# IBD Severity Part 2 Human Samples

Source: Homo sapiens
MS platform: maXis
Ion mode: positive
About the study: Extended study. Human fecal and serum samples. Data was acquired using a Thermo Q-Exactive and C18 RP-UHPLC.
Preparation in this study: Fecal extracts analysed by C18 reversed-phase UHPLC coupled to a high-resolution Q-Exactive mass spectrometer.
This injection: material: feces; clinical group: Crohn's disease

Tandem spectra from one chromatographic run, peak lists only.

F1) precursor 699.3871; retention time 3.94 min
(644.0079 100%)
(696.8786 90%)
(131.0708 71%)
(177.1100 55%)
(89.0612 42%)
(133.0856 41%)
(696.3801 35%)
(697.3679 34%)
(86.0960 31%)
(504.1099 29%)
(458.1979 28%)
(585.1553 28%)
(656.2207 28%)
(697.2733 28%)
(394.1907 27%)
(368.2154 26%)
(609.2413 26%)
(641.2184 26%)

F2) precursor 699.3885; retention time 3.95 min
(699.3787 100%)
(644.0137 15%)
(696.3724 14%)
(696.8723 13%)
(300.1950 10%)
(133.0865 9%)
(393.2122 7%)
(89.0602 5%)
(697.3745 4%)
(469.1678 4%)
(399.2244 4%)
(579.1285 4%)
(366.2045 4%)
(419.1979 4%)
(333.1043 3%)
(591.3456 3%)
(173.0942 3%)
(697.2476 3%)

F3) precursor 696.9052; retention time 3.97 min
(300.1897 100%)
(177.1107 27%)
(245.1358 26%)
(688.8942 24%)
(133.0867 21%)
(287.1449 21%)
(683.4097 21%)
(406.1890 21%)
(694.3211 19%)
(695.3298 19%)
(525.2768 18%)
(673.0925 18%)
(286.1414 17%)
(665.7755 17%)
(185.1621 16%)
(195.1281 16%)
(229.1583 15%)
(371.2184 15%)

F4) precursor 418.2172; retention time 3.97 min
(294.1356 100%)
(295.1394 23%)
(235.1223 12%)
(249.1395 7%)
(120.0785 6%)
(107.0716 5%)
(296.1429 3%)
(121.0872 3%)
(130.0625 3%)
(221.1052 3%)
(233.1045 3%)
(174.0542 2%)
(144.0749 2%)
(122.0918 2%)
(236.1300 2%)
(293.1321 2%)
(280.1182 2%)
(124.0745 2%)

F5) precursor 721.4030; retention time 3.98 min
(718.3458 100%)
(719.3548 85%)
(229.1540 43%)
(472.2032 37%)
(133.0847 32%)
(718.8864 32%)
(177.1165 28%)
(316.1533 25%)
(509.8233 20%)
(429.2354 20%)
(692.2324 18%)
(89.0586 16%)
(303.1690 16%)
(453.2122 16%)
(159.0886 15%)
(265.1638 15%)
(244.1297 14%)
(703.2559 13%)

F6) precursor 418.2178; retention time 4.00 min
(294.1356 100%)
(295.1382 24%)
(235.1224 11%)
(249.1365 10%)
(120.0796 9%)
(250.1409 5%)
(293.1258 3%)
(296.1425 3%)
(234.1173 3%)
(236.1253 3%)
(220.0922 2%)
(107.0732 2%)
(121.0859 2%)
(279.1115 2%)
(124.0771 2%)
(233.1046 2%)
(174.0538 2%)
(306.1414 2%)

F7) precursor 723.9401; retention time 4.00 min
(721.3875 100%)
(721.8936 63%)
(316.1494 42%)
(229.1525 35%)
(720.3628 26%)
(429.2397 22%)
(722.3899 21%)
(509.8176 19%)
(425.7711 12%)
(426.2705 12%)
(723.9293 11%)
(597.3201 8%)
(133.0847 7%)
(129.1000 6%)
(317.1523 6%)
(654.8224 6%)
(288.1874 5%)
(288.1544 5%)

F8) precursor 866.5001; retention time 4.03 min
(866.4922 100%)
(440.1851 21%)
(303.1717 20%)
(563.2476 14%)
(441.2680 13%)
(437.1687 9%)
(301.1500 9%)
(542.3437 8%)
(785.4309 8%)
(761.0279 8%)
(637.9649 8%)
(773.6647 7%)
(739.1987 7%)

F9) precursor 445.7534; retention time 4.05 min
(445.7469 100%)
(398.3462 7%)
(324.1466 5%)
(443.2506 4%)
(157.1022 4%)
(181.1117 4%)
(377.0424 3%)
(285.1046 3%)
(320.1090 3%)
(275.2058 3%)
(399.3526 3%)
(372.7137 3%)
(317.0938 2%)
(246.1575 2%)
(295.1983 2%)

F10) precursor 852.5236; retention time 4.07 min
(852.5125 100%)
(303.1755 2%)
(779.7381 2%)
(425.0756 2%)
(572.1849 1%)
(629.3959 1%)

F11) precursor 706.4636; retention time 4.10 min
(644.0096 100%)
(120.0804 57%)
(299.1444 50%)
(699.3277 39%)
(380.1276 33%)
(157.1292 32%)
(625.0303 30%)
(624.2527 29%)
(497.2048 28%)

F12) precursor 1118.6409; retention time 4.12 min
(1118.6274 100%)
(531.2554 86%)
(532.2612 28%)
(694.3208 17%)
(588.3787 12%)
(972.5501 6%)
(695.3213 6%)
(533.2600 5%)
(793.3920 5%)
(589.3801 4%)
(560.3854 4%)
(871.5103 3%)
(696.3152 3%)
(326.2473 3%)
(489.3089 3%)
(794.3956 3%)
(475.2972 2%)
(513.2480 2%)

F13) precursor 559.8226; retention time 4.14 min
(227.1743 100%)
(248.1246 92%)
(147.0755 71%)
(326.2420 68%)
(531.2578 65%)
(199.1806 46%)
(284.1376 40%)
(425.3123 40%)
(263.1397 33%)
(86.0962 23%)
(532.2619 20%)
(130.0632 20%)
(327.2464 19%)
(256.1447 18%)
(385.1860 18%)
(489.3064 16%)
(513.2375 15%)
(376.2242 15%)

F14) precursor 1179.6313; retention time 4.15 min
(589.3022 100%)
(591.3157 54%)
(590.3066 33%)
(592.3193 20%)
(587.2881 7%)
(588.2817 6%)
(593.3176 6%)

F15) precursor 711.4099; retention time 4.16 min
(227.1756 100%)
(326.2436 99%)
(425.3117 46%)
(199.1796 45%)
(588.3740 34%)
(711.4014 30%)
(489.3065 29%)
(327.2477 23%)
(397.3175 16%)
(417.7159 16%)
(499.2480 15%)
(228.1782 13%)
(426.3159 13%)
(560.3799 12%)
(598.3151 12%)
(199.1457 11%)
(589.3810 11%)
(475.2939 10%)

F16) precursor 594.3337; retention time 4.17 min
(343.1650 100%)
(344.1684 33%)
(591.3167 12%)
(345.1712 12%)
(466.2318 8%)
(467.2383 6%)
(592.3204 5%)
(468.2443 2%)
(346.1733 1%)

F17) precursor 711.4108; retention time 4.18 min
(227.1755 100%)
(326.2430 80%)
(425.3134 40%)
(199.1799 35%)
(598.3130 23%)
(327.2461 21%)
(588.3798 18%)
(489.3059 18%)
(397.3154 17%)
(499.2475 16%)
(417.7201 15%)
(86.0962 11%)
(475.2924 11%)
(426.3158 10%)
(499.7527 10%)
(228.1753 10%)
(589.3801 10%)
(200.1821 10%)

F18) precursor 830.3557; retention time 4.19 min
(303.1697 100%)
(180.1001 61%)
(528.1727 32%)
(304.1713 21%)
(301.1548 13%)
(529.1821 13%)
(403.0894 10%)
(302.1575 7%)
(181.1027 5%)
(404.0944 5%)
(442.2151 5%)
(481.2137 4%)
(526.1543 4%)
(810.6092 4%)
(182.1084 4%)
(431.1617 4%)
(200.1400 4%)
(187.0002 4%)

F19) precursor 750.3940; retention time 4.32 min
(229.1533 100%)
(490.1265 75%)
(180.1028 67%)
(116.0698 66%)
(441.1514 57%)
(169.1334 55%)
(624.1813 54%)

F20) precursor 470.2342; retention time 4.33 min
(345.1435 100%)
(346.1508 19%)
(299.1375 11%)
(159.1150 9%)
(191.1111 9%)
(180.1021 8%)
(213.1067 8%)
(67.0518 8%)
(209.1317 7%)
(109.1000 7%)
(329.1709 7%)
(151.0383 6%)
(281.1223 6%)
(161.1369 6%)

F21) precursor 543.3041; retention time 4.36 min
(419.2189 100%)
(404.1970 24%)
(420.2278 23%)
(418.2061 15%)
(543.3047 12%)
(297.1640 12%)
(271.1398 10%)
(421.2191 10%)
(405.1897 9%)
(477.1538 8%)
(272.1465 7%)
(507.2256 6%)
(299.1703 6%)
(296.1448 6%)
(55.0556 6%)
(187.1548 6%)
(301.1779 5%)
(377.0855 5%)

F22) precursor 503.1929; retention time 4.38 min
(378.1000 100%)
(379.1045 18%)
(206.0796 14%)
(380.1021 7%)
(318.0787 7%)
(245.1642 6%)
(162.1189 6%)
(501.2519 6%)
(360.0854 5%)
(447.2152 5%)
(162.0874 5%)
(235.1331 5%)
(461.2134 5%)
(273.1568 5%)
(246.1687 5%)
(180.0997 4%)
(274.1667 4%)
(389.2079 4%)

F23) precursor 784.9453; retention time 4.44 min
(326.2432 100%)
(227.1749 77%)
(425.3114 72%)
(784.9344 67%)
(588.3757 62%)
(489.3074 26%)
(199.1809 25%)
(327.2483 22%)
(572.7840 21%)
(589.3777 21%)
(397.3174 19%)
(426.3135 17%)
(475.2919 16%)
(573.2807 16%)
(560.3813 16%)
(491.2486 13%)
(561.3871 11%)
(490.3123 11%)

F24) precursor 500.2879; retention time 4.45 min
(380.3318 100%)
(381.3298 35%)
(467.2000 17%)
(98.0949 14%)
(166.0865 13%)
(333.1497 12%)
(421.1852 11%)
(97.0610 11%)
(206.0822 11%)
(209.1318 11%)
(383.1784 11%)
(352.2047 11%)
(165.0223 10%)
(181.1223 10%)
(459.0546 10%)
(255.1643 9%)
(337.2597 9%)
(484.2301 9%)

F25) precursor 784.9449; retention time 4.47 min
(227.1757 100%)
(326.2432 93%)
(425.3119 80%)
(784.9352 76%)
(588.3751 67%)
(199.1803 28%)
(327.2472 26%)
(572.7844 24%)
(560.3802 22%)
(491.2517 21%)
(589.3818 21%)
(426.3158 21%)
(475.2918 17%)
(489.3065 15%)
(397.3156 14%)
(698.3657 12%)
(228.1783 12%)
(490.3119 11%)

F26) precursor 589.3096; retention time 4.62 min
(464.2170 100%)
(465.2240 88%)
(466.2291 33%)
(348.2074 28%)
(421.2367 26%)
(406.2124 23%)
(589.3026 17%)
(392.1965 16%)
(346.1918 13%)
(343.1653 12%)
(333.1825 8%)
(447.2138 8%)
(587.2896 8%)
(405.2076 7%)
(349.2118 7%)
(393.2010 7%)
(422.2411 7%)
(467.2313 6%)

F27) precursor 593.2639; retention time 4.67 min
(511.2036 100%)
(493.1909 89%)
(413.2366 81%)
(431.2476 60%)
(343.1645 57%)
(529.2154 40%)
(395.2281 39%)
(494.2019 18%)
(530.2229 15%)
(432.2540 12%)
(513.2061 12%)
(495.1922 12%)
(512.2101 12%)
(414.2340 11%)
(396.2322 11%)
(449.2596 11%)
(509.1832 9%)
(166.0852 8%)

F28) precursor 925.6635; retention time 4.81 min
(116.0703 100%)
(925.6552 67%)
(237.1237 32%)
(229.1564 24%)
(265.1207 11%)
(147.1118 10%)
(86.0957 8%)
(266.1245 8%)
(922.0048 8%)
(762.9724 6%)
(487.1890 6%)
(126.9628 5%)
(888.1010 5%)
(892.8870 5%)

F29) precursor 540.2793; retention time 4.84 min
(162.1118 100%)
(401.2880 26%)
(537.3151 15%)
(163.1156 12%)
(88.0385 12%)
(538.2548 12%)
(402.1926 11%)
(159.1145 9%)
(417.2051 9%)
(491.2919 9%)
(281.2253 8%)
(488.3206 8%)
(166.0867 8%)
(103.0406 8%)
(418.2074 8%)
(481.2039 8%)
(213.1662 7%)
(255.2098 7%)

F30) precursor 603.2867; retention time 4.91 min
(299.1378 100%)
(301.1546 50%)
(300.1437 38%)
(303.1326 24%)
(511.2004 14%)
(285.1297 12%)
(302.1585 9%)
(243.1084 8%)
(413.2414 7%)
(512.2015 6%)
(166.0838 6%)
(600.4124 6%)
(588.2692 5%)
(480.2475 5%)
(600.2626 5%)
(586.2723 5%)
(99.0807 5%)
